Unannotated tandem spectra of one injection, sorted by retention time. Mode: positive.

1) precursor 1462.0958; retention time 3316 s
intense: 884.6151, 885.5682 | faint: 308.3438, 944.4886, 758.6870, 701.9652, 762.6874, 705.6017, 887.7178, 314.2721, 776.0261, 927.6353, 717.2072, 886.4219, 986.7609

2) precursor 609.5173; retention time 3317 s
intense: 279.2081 | moderate: 591.5194 | faint: 311.2362, 355.1350, 305.2455, 277.2487, 213.1393, 203.1522, 293.2299, 199.1350, 313.2243, 135.1211, 369.3361, 592.5374, 269.1914, 303.2720, 339.2326, 157.1691

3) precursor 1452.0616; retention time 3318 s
intense: 734.7075, 692.6590, 718.6113, 760.7189 | moderate: 917.8987, 901.6724, 706.6879, 748.7670 | faint: 735.7131, 1378.9882, 690.5189, 863.7157, 943.7721, 803.7482, 752.7247, 759.6052, 721.6742, 762.6975

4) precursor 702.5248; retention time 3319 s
intense: 365.2386, 364.2601, 366.2244 | moderate: 684.5381, 338.2581, 339.2617, 337.2436 | faint: 389.2587, 561.5255, 390.2447, 388.2231

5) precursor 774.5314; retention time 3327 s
intense: 390.2661 | moderate: 385.2569, 731.5221, 756.5621 | faint: 184.0233, 198.0202, 633.3788, 730.6053, 715.5476, 390.9512, 651.5875

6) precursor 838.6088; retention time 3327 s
intense: 183.9931 | moderate: 184.9987, 185.9903 | faint: 653.5189, 261.9836, 186.9789, 820.6029

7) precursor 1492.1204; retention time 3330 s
intense: 760.6687, 732.5819 | moderate: 758.5756, 734.6479, 774.5901 | faint: 746.5836, 761.5796, 943.6996, 731.7480, 735.6440, 918.6310, 917.7134, 1433.0441, 757.7222, 944.7560, 915.7255, 759.9857, 748.5874

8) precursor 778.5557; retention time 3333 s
intense: 391.2433, 390.2317, 392.2281, 388.2231 | moderate: 389.2567, 760.5444, 637.4945, 387.2657 | faint: 183.9737, 609.5833, 719.5588

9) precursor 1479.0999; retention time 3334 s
intense: 719.5306, 718.5430, 761.6382, 760.6699 | moderate: 745.7028, 735.6274, 744.6924, 734.5801 | faint: 774.6038, 732.5144, 733.7034, 902.7247, 1420.1884, 775.6790, 759.5862, 917.8303, 901.9435, 1418.9008

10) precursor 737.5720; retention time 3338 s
intense: 184.0718 | moderate: 185.0753, 186.0760 | faint: 187.0793, 124.9989

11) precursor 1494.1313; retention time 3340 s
intense: 760.5757, 734.5636 | faint: 748.6089, 774.6615, 943.5895, 917.5948, 1435.1615, 735.2687, 761.5247

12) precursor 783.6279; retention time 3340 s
intense: 184.0315 | moderate: 724.5405, 765.6644 | faint: 600.5405, 723.5852, 184.8434

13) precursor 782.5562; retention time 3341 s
intense: 723.5145 | moderate: 599.5121 | faint: 184.0328, 724.4937

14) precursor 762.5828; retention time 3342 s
intense: 184.0343 | moderate: 184.9982 | faint: 185.9994, 378.2801

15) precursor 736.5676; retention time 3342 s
intense: 184.0716 | moderate: 185.0752 | faint: 186.0759, 124.9988

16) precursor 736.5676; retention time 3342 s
intense: 184.0392 | moderate: 184.9942 | faint: 185.9996

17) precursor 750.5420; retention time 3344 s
intense: 184.0717, 387.2863 | moderate: 361.2702, 185.0751, 364.2581 | faint: 390.2745, 186.0762, 266.2809, 203.1775, 93.0691, 133.0998, 119.0847, 292.2970, 732.5271, 105.0688, 131.0845, 651.5129, 577.4865

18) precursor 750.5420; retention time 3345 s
intense: 364.2473, 390.2346 | moderate: 387.2754, 732.5234, 361.2667 | faint: 184.0213, 609.5018, 266.2388, 365.3777

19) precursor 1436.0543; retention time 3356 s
intense: 577.6036, 718.5101 | faint: 716.5059, 748.4375, 678.2609, 774.6082, 650.2224, 744.6897, 734.5718, 506.3809, 703.2598, 915.6006

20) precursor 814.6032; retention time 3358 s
intense: 184.0718 | moderate: 185.0754, 186.0761, 673.5110 | faint: 164.0071, 651.5289, 187.0798, 120.9652, 124.9989, 771.4880

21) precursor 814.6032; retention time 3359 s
intense: 771.4874, 673.5525 | moderate: 183.9872, 185.0247 | faint: 185.9770, 691.4984, 772.4775, 187.0289, 674.5598

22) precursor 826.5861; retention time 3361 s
intense: 808.5605, 183.9695 | moderate: 767.5953 | faint: 506.3990, 643.6817, 524.4198, 442.3163, 809.4974, 184.9653, 766.7278, 685.5145, 341.2664, 726.5940, 642.4730

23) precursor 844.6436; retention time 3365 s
intense: 703.5656, 659.5977 | moderate: 183.9968 | faint: 786.6770, 826.5645, 785.6594, 784.6165, 704.6757, 658.7032

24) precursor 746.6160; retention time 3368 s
intense: 605.5558, 184.0060 | faint: 604.5832, 603.5416, 728.6111, 184.9785, 577.6027

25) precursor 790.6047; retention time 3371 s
intense: 184.0718 | moderate: 186.0761, 185.0753 | faint: 187.0796, 124.9989, 127.0031

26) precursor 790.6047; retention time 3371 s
intense: 184.0318, 185.0074 | moderate: 186.0271 | faint: 649.5197, 187.0751, 747.5587, 731.5864, 605.6067, 550.3804, 188.0699

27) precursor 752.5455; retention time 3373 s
intense: 611.5266 | moderate: 365.2449, 388.2440, 364.2618, 734.5571, 393.2697, 366.2202, 392.2796, 394.2718 | faint: 389.2798, 416.2674, 387.2981, 360.2377, 361.2334, 359.3508, 391.2793, 390.3526, 612.2401

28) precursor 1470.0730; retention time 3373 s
intense: 736.6923, 735.6011, 734.6144 | moderate: 749.5336 | faint: 918.7803, 919.8136, 917.8282, 787.5824, 721.5635, 726.5106, 719.8809, 1410.9664, 603.7809, 1329.9200, 307.9570, 683.7118

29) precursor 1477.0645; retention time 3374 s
intense: 718.6733, 760.6433 | moderate: 786.7429, 744.7195, 692.5619, 759.9934, 733.7856, 691.7850, 732.6289 | faint: 758.6554, 774.6160, 800.8118, 717.7116, 771.7936, 916.7649, 748.6246, 928.7042, 734.4080

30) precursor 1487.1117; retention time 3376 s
intense: 184.0714 | faint: 1403.5698, 1233.5828, 1191.7113, 193.1684, 864.3996, 1394.6396, 458.3185, 1394.8353, 810.8437, 1179.7535, 279.3452, 679.5624, 214.1632, 98.0140, 175.7822, 551.0241, 429.7843

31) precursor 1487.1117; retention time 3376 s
intense: 969.7662, 786.6453, 703.6741 | moderate: 787.4846, 604.5482, 603.6003, 744.6835, 771.6227, 702.5176 | faint: 810.6324, 745.5482, 811.6543, 884.6260, 678.6151, 679.5121, 783.0699, 971.0249, 800.7018

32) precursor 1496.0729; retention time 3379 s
intense: 762.6676, 748.6509, 761.6213, 735.6069 | moderate: 736.5376, 749.6847, 760.5859, 734.5587 | faint: 710.1599, 917.6478, 944.6873, 918.8778, 776.6053, 750.8047, 709.1772, 788.6570, 789.5396, 775.6915

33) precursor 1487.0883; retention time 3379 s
intense: 786.5768 | moderate: 702.5908, 603.5981, 812.6130, 1429.1624, 787.6594, 969.8595, 770.6128, 676.5408, 744.7931 | faint: 706.4695, 810.5681, 578.7910, 901.6270, 826.5126, 627.6748, 769.6140, 885.7141

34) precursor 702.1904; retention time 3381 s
intense: 237.0363 | moderate: 239.0184, 238.0155 | faint: 311.0383, 313.0731, 561.4912, 431.1205, 207.0666, 311.9955, 387.1934, 357.0640, 385.1947, 208.9892, 355.0724, 364.3141, 365.2425, 386.0675, 389.1013

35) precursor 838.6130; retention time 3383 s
intense: 184.0210 | moderate: 184.9981 | faint: 186.0655, 653.5079

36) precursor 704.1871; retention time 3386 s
intense: 184.0717, 237.0774, 239.0738 | moderate: 238.0780, 240.0752 | faint: 185.0759, 124.9986, 241.0694, 223.0610, 313.0947, 225.0556, 224.0620, 361.0193, 225.1337, 307.1261

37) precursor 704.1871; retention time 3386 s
intense: 239.0193, 237.0031, 183.9778, 238.0125 | moderate: 239.9599, 313.1134, 240.9346 | faint: 357.0540, 386.8993, 208.9584, 312.0872, 207.0574, 315.0929, 686.8014, 184.9232, 431.1008, 389.0963, 685.6770

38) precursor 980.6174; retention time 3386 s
intense: 786.6598 | moderate: 962.8303 | faint: 787.6469, 812.7665, 936.5614, 378.2191, 651.6893, 706.5979, 903.9628, 944.9774, 764.4766, 596.3780, 797.7091, 648.5240, 346.2159, 216.2592, 503.4300, 934.0729

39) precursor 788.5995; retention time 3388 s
intense: 184.0400 | moderate: 185.0034 | faint: 185.9707

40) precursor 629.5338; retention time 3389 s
intense: 342.2888, 341.3135, 343.2886 | faint: 270.2588, 269.1942, 204.1284, 203.1116, 344.3577, 271.1974, 396.3519

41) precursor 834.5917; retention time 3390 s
intense: 183.9902 | moderate: 775.5142 | faint: 445.0960, 371.0408, 429.0723, 355.0570, 651.5136, 816.6261, 341.0460, 266.9724

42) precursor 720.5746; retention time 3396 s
intense: 184.0136 | moderate: 185.0040 | faint: 185.9975, 479.3088, 480.3893

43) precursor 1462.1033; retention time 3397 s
intense: 744.6435, 718.6431 | moderate: 758.6815 | faint: 786.6411, 577.7804, 734.8449, 901.7675, 1403.4452, 859.4930, 719.8257, 927.6180, 911.6782, 603.5428, 732.5482, 676.5383, 730.8103, 811.5001, 714.7787

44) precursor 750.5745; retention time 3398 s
intense: 184.0718 | moderate: 185.0753 | faint: 387.2863, 186.0761, 364.2593, 359.2551, 361.2701

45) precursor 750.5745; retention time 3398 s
intense: 364.1968, 183.9907 | moderate: 387.2040, 390.2213, 392.2519, 732.5396, 185.0651 | faint: 359.3001, 609.5741, 186.0521, 365.1935, 626.5229, 361.2726, 266.2679

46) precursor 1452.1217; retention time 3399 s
intense: 734.5248, 718.5947 | moderate: 748.5612 | faint: 732.5991, 917.6539, 1393.1711, 901.5726, 719.6443, 733.6112

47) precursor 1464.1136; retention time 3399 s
intense: 718.5958, 746.6166, 745.7734, 902.6896 | moderate: 901.5946, 719.6713, 678.5458, 760.4829 | faint: 732.6353, 720.6763, 1405.0636, 786.7391, 744.6721, 903.3561, 730.5040, 911.9932, 734.5136, 748.4081

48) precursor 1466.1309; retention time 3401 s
intense: 718.5708, 748.6221, 719.5870, 749.5748 | moderate: 763.6367, 733.6720 | faint: 762.6506, 932.6818, 732.7006, 1408.1571, 901.5677, 931.7401, 902.7058, 750.3120, 480.5599

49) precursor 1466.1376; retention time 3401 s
intense: 748.5910, 718.5823 | faint: 762.6012, 732.5757, 931.7369, 901.6428, 1407.0752, 734.6414, 719.5188, 749.6349

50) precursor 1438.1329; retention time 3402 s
intense: 719.5629, 718.5451, 720.5635 | faint: 733.6304, 734.5819, 732.5087, 902.7509, 903.6653, 1379.0704, 901.6827

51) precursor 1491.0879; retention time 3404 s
intense: 786.6034, 718.6215, 774.6147, 706.4557 | moderate: 800.5753, 732.6633, 734.6260, 760.5980, 758.6522, 1433.1085 | faint: 788.5416, 720.6371, 889.6150, 746.6548, 901.7499, 957.7920, 773.6428, 969.6750

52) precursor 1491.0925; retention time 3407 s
intense: 605.6931, 772.5575, 745.6030, 603.5270, 773.7142, 970.6851, 606.5869, 771.6807, 604.4368, 719.6021 | moderate: 705.6274, 786.6259, 734.6456, 970.0006, 1473.1561, 746.6889, 787.5753, 718.7289

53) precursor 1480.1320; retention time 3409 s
intense: 761.5918, 719.5922, 762.5797, 760.5610, 718.5790, 720.5715 | moderate: 775.6243, 732.5696 | faint: 733.5929, 776.7098, 1421.1755, 944.7074, 774.5577, 734.6345, 945.6050, 748.6196, 902.7523, 903.6934

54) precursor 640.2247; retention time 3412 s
intense: 237.0330 | faint: 371.0456, 311.0678, 385.1072, 459.1127, 533.0853, 355.0449, 207.0042, 445.1052, 519.0938

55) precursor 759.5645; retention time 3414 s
intense: 184.0255 | moderate: 184.9555 | faint: 604.5452, 618.5108, 700.4120, 603.5405

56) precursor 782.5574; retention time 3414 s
intense: 641.5725, 627.5656 | moderate: 184.0205, 723.4739 | faint: 599.5282, 739.4652

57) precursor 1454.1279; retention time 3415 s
intense: 735.5817, 719.6047, 718.5992, 734.6149, 736.5744, 720.5918 | moderate: 749.6589 | faint: 733.6382, 748.6263, 1394.9895, 919.6998, 918.7170, 732.6678, 750.6646, 902.6890, 903.6675, 917.7333, 737.3391

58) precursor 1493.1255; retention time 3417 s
intense: 760.6089, 734.5922 | moderate: 775.6747, 774.6340, 748.6274, 776.7320 | faint: 719.6561, 718.6476, 1435.2242, 943.7662, 720.6591, 759.7576, 788.7839, 917.7468, 735.5900, 761.6700, 707.7155, 787.6608

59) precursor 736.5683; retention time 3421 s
intense: 184.0718 | moderate: 185.0754 | faint: 186.0762, 124.9990

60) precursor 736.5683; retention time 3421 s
intense: 184.0366 | moderate: 185.0021 | faint: 186.0008

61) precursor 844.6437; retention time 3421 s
intense: 659.5752 | moderate: 786.7064 | faint: 703.6572, 184.0310, 826.6251, 660.4114, 785.5896, 787.9709, 801.5707

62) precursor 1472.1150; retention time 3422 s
intense: 737.7294, 754.5727, 736.7724 | moderate: 1112.9270, 786.6268, 731.1417, 1412.0530, 864.2162, 478.4344, 749.5771 | faint: 755.3476, 735.8459, 1455.0599, 809.7418, 722.6389, 741.6741, 654.5275, 708.7410

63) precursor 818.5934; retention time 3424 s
intense: 183.9706 | moderate: 633.5382 | faint: 550.2775, 759.5902, 760.5731, 677.6069, 800.5815, 508.3732, 758.6769

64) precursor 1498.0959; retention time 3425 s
intense: 718.5687, 749.7510, 748.4872, 780.5436, 760.7232 | moderate: 735.5770, 753.6036, 734.7027, 762.5933, 764.5756, 746.5569, 738.6086, 1439.1626, 745.5947, 603.5560, 737.5538, 776.5508, 751.4818

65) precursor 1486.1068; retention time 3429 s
intense: 768.6340, 718.6552 | faint: 767.5211, 752.6049, 901.7539, 738.6058, 736.6787, 782.6987, 1468.2278, 719.6876, 794.6241, 732.4657, 734.5509, 750.5648, 722.8096, 527.3378, 720.5881, 733.8555

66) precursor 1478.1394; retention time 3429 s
intense: 760.5802, 718.5507 | faint: 774.6709, 732.5772, 943.6520, 1419.1714, 759.6760, 901.7758, 719.5897, 744.6534, 734.5598, 761.4303

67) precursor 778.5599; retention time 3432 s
intense: 393.2856, 392.2751, 394.2642 | moderate: 760.5996, 390.2781, 386.2530, 387.2784, 637.6328, 385.3565 | faint: 389.3610, 416.3214, 391.2683, 184.0613, 388.2297, 295.3091

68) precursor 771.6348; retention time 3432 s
intense: 184.0025, 630.5615 | faint: 753.7729, 629.6681, 712.4891, 184.8938

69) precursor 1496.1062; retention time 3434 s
intense: 761.7106, 762.6466, 760.7087, 735.6501 | moderate: 719.5519, 748.6642, 722.4357, 734.7101, 775.5564, 776.8032, 945.5734, 736.6724, 720.4888, 744.6980, 1436.0927, 1452.9352 | faint: 903.9170, 777.5737

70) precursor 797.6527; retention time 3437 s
intense: 755.4805, 184.0073 | moderate: 657.5295, 756.5874 | faint: 780.6650, 675.5819, 185.0066, 414.2333, 505.2735

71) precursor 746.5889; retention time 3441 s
intense: 183.9734 | moderate: 184.9879 | faint: 185.9452, 605.5704, 506.4041, 505.3502

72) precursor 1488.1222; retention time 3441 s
intense: 744.5692 | faint: 758.6138, 770.5873, 718.6616, 927.7456, 1429.2162, 745.2850

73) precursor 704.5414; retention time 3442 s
intense: 340.2901, 184.0718, 341.2934, 339.2867 | moderate: 314.2749, 365.2617, 313.2714 | faint: 315.2780, 364.2581, 366.2640, 185.0755, 266.2816, 267.2858, 391.2763, 686.5298, 390.2748, 109.1005, 95.0848

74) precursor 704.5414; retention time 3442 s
intense: 365.2175, 364.2412, 366.2112 | moderate: 686.5221, 391.2282, 340.2555, 392.2340, 341.2524, 390.2515, 339.2784 | faint: 183.9689, 314.2350, 535.4764, 313.2168, 315.2468

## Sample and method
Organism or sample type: Mus musculus
Sample: method: LC-MS/MS lipidomics, HSS T3 column, Velos Orbitrap, positive mode; material: lung; strain: C57BL/6J
Project: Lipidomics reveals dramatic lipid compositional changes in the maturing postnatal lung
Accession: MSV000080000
